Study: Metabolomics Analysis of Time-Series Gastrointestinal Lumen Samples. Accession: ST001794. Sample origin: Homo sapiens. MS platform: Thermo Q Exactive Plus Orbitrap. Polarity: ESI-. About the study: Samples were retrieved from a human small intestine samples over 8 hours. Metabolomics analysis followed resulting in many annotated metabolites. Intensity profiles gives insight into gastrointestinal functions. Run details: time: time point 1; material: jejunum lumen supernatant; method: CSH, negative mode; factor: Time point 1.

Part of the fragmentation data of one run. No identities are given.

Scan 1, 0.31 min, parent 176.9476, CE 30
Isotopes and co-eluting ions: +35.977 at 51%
strong (>30%): 156.9412
medium (5-30%): 94.9789 158.9369 176.9473
weak (<5%): 76.9683 174.9531

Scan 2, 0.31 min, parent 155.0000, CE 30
strong (>30%): 72.9915 100.9716

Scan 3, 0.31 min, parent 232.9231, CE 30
strong (>30%): 214.9125 232.9232
medium (5-30%): 154.9455 172.9563

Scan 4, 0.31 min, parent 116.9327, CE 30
strong (>30%): 116.9330
medium (5-30%): 99.9240
weak (<5%): 80.9602

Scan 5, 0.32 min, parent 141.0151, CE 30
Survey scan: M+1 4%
strong (>30%): 75.3498 77.7862 95.6171 100.8886 118.9261

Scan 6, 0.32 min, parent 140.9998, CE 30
strong (>30%): 90.5207 107.9509

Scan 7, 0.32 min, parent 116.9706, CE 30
strong (>30%): 99.9240

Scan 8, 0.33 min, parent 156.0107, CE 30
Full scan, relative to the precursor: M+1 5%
strong (>30%): 92.0489 156.0107
weak (<5%): 78.9718 79.9795

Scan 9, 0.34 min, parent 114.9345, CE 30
strong (>30%): 114.9345
weak (<5%): 103.9282

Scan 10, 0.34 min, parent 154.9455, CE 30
strong (>30%): 154.9455
weak (<5%): 72.9913

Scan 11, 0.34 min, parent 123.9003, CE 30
strong (>30%): 123.9002
weak (<5%): 85.7322

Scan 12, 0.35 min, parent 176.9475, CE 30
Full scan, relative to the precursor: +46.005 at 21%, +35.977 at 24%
strong (>30%): 156.9412
medium (5-30%): 94.9790 158.9368 176.9472
weak (<5%): 156.9628

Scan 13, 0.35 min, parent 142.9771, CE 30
strong (>30%): 142.9774
medium (5-30%): 73.1071 94.0121 112.8998 117.8344

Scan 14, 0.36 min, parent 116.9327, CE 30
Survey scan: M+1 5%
strong (>30%): 116.9340
medium (5-30%): 99.9242
weak (<5%): 73.0278 84.1207

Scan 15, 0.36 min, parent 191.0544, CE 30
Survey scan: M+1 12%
strong (>30%): 191.0544
medium (5-30%): 85.0278
weak (<5%): 71.0122 87.0070 93.0328 109.0275 111.0433 127.0383 171.0286 173.0439

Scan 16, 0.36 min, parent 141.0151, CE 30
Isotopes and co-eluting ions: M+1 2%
strong (>30%): 80.0918 92.8882 96.9587

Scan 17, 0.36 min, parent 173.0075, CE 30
strong (>30%): 111.0069 154.9456
medium (5-30%): 85.0278 93.0328 111.0435 129.0543 154.9969 155.0330 173.0079
weak (<5%): 72.9914

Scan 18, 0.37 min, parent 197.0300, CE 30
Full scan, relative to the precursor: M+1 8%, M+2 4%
strong (>30%): 121.9978 139.0005 154.0240 165.0036 197.0291
medium (5-30%): 126.0294 127.0130 153.0540
weak (<5%): 72.9911 135.0425

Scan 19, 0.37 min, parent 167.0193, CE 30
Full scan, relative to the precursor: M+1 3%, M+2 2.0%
strong (>30%): 124.0134 167.0193
medium (5-30%): 96.0187
weak (<5%): 78.9170 97.0022 123.0431 142.0237

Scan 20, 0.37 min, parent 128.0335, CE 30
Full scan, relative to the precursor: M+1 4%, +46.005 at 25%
strong (>30%): 128.0334
weak (<5%): 94.5499

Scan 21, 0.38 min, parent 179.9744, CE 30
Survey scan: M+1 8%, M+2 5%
strong (>30%): 80.9787 152.9634 179.9743
medium (5-30%): 92.0125 107.9897 120.9913 124.9684 151.9794
weak (<5%): 135.9846 136.0475

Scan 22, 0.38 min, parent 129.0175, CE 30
strong (>30%): 85.0278
medium (5-30%): 83.0484
weak (<5%): 70.2321 78.8031 96.5302 101.8356

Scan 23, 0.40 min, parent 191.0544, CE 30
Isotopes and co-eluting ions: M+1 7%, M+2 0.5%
strong (>30%): 191.0544
medium (5-30%): 85.0277
weak (<5%): 87.0072 93.0328 109.0277 111.0432 127.0382 173.0436

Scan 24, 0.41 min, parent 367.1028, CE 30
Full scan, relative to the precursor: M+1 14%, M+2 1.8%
strong (>30%): 187.0402 277.0724 367.1034
medium (5-30%): 71.0121 113.0226 115.0190 157.0295 173.0437 191.0544 205.0509

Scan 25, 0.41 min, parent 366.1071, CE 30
strong (>30%): 186.0438 276.0760 366.1075
medium (5-30%): 71.0121 113.0227 114.0227 148.0385 156.0332 168.0332 204.0546

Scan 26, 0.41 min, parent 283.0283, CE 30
strong (>30%): 120.9751 138.9858 148.9896 187.0404 211.0073 265.0171 283.0293
medium (5-30%): 71.0122 94.9790 221.0114

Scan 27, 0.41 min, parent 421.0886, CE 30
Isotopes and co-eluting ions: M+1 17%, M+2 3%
strong (>30%): 421.0874
medium (5-30%): 143.0083 172.0227 203.2348 215.0305 302.3610 377.0981 378.0825

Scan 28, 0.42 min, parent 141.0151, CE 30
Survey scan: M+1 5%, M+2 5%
strong (>30%): 76.9598 97.5713 111.6395 124.2345 138.1097

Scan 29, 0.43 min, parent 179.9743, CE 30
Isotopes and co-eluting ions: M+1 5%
strong (>30%): 80.9787 152.9634 179.9744
medium (5-30%): 107.9897 120.9915 124.9684 136.0469 138.0264 151.9791 163.0381

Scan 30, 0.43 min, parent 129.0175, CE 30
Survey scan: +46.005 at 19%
strong (>30%): 85.0278
medium (5-30%): 79.1521 95.6964

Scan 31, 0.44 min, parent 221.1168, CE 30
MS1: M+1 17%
strong (>30%): 221.1167
medium (5-30%): 149.0953 177.1267
weak (<5%): 175.1107 201.0366

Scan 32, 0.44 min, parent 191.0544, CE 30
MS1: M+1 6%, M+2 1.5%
strong (>30%): 191.0543
medium (5-30%): 85.0278
weak (<5%): 71.0121 87.0071 93.0328 109.0277 111.0433 127.0382 173.0441

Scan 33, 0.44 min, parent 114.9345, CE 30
strong (>30%): 114.9345
weak (<5%): 114.9549 115.0741

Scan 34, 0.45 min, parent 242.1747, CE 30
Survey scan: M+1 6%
strong (>30%): 225.1482 242.1746
medium (5-30%): 181.1582
weak (<5%): 150.8442 180.7993 224.1644

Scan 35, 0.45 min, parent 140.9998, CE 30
strong (>30%): 75.1483 77.7592 102.5954

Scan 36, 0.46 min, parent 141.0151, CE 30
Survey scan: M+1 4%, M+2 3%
strong (>30%): 83.4160 119.9814 126.7795

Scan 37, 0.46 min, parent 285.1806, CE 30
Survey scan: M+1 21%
strong (>30%): 225.1593
medium (5-30%): 83.0481 175.1547 177.1700 203.0808 238.8907

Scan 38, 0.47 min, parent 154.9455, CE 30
strong (>30%): 154.9456
medium (5-30%): 111.0072
weak (<5%): 111.0444

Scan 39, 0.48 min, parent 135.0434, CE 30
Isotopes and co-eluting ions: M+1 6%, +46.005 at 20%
strong (>30%): 135.0433
medium (5-30%): 75.0071
weak (<5%): 107.0486 116.0714

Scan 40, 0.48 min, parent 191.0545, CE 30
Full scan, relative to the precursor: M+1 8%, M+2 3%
strong (>30%): 191.0543
medium (5-30%): 85.0278
weak (<5%): 71.0122 87.0070 93.0328 111.0434 112.9861 127.0381 171.0282 173.0432

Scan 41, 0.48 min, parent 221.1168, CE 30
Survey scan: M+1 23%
strong (>30%): 221.1167
medium (5-30%): 149.0954 177.1269

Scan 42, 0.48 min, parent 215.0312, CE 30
strong (>30%): 71.0122 89.0227 147.0996 149.1149 154.9457
medium (5-30%): 93.0521 143.9982 159.0099 172.9559 179.0332

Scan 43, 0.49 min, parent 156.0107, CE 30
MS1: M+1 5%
strong (>30%): 92.0488 156.0107
weak (<5%): 78.9716 79.9793

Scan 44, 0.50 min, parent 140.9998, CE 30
strong (>30%): 76.6737 78.1553

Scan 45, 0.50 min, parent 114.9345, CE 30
strong (>30%): 114.9345

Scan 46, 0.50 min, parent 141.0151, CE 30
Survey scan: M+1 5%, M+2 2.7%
strong (>30%): 97.2021 113.3999 137.6475 141.0182

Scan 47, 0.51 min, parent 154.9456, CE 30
strong (>30%): 154.9456
weak (<5%): 72.9914 92.9149 93.9109 95.9233 111.0070

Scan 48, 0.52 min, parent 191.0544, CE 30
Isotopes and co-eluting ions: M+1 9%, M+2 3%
strong (>30%): 191.0544
medium (5-30%): 85.0278
weak (<5%): 71.0120 87.0070 93.0330 109.0277 111.0435 127.0385 171.0282 173.0437

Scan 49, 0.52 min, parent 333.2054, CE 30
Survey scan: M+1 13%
strong (>30%): 333.2053
weak (<5%): 290.8755 314.8711

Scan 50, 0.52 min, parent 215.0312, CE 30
strong (>30%): 149.1151 154.9456
medium (5-30%): 71.0118 89.0224 93.0520 138.0373 142.9957 147.0990 172.9559 196.9929

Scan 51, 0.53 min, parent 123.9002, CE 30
strong (>30%): 123.9003
weak (<5%): 86.6067 107.0597

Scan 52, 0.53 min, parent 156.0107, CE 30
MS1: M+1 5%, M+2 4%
strong (>30%): 92.0488 156.0107
weak (<5%): 78.9716 79.9795 113.1033

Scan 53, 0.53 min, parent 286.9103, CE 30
strong (>30%): 232.9232
weak (<5%): 74.8521 79.5401 90.5643 143.2236 214.9125 265.5864

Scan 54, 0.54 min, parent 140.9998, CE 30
strong (>30%): 132.6711

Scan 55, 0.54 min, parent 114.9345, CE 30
strong (>30%): 114.9345
weak (<5%): 115.0750

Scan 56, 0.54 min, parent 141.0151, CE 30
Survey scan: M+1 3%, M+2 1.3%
strong (>30%): 72.4809 79.5815 111.8595 137.0799

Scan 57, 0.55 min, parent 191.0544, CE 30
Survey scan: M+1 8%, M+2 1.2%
strong (>30%): 191.0544
medium (5-30%): 85.0278
weak (<5%): 87.0070 93.0327 111.0433 127.0384 173.0441

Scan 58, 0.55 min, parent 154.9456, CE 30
strong (>30%): 154.9456
weak (<5%): 72.9915 111.0071 142.8413

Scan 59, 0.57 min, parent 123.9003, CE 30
strong (>30%): 123.9002
weak (<5%): 88.4711

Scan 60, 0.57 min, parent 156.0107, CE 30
strong (>30%): 92.0489 156.0106
weak (<5%): 78.9716 79.0490 79.9793
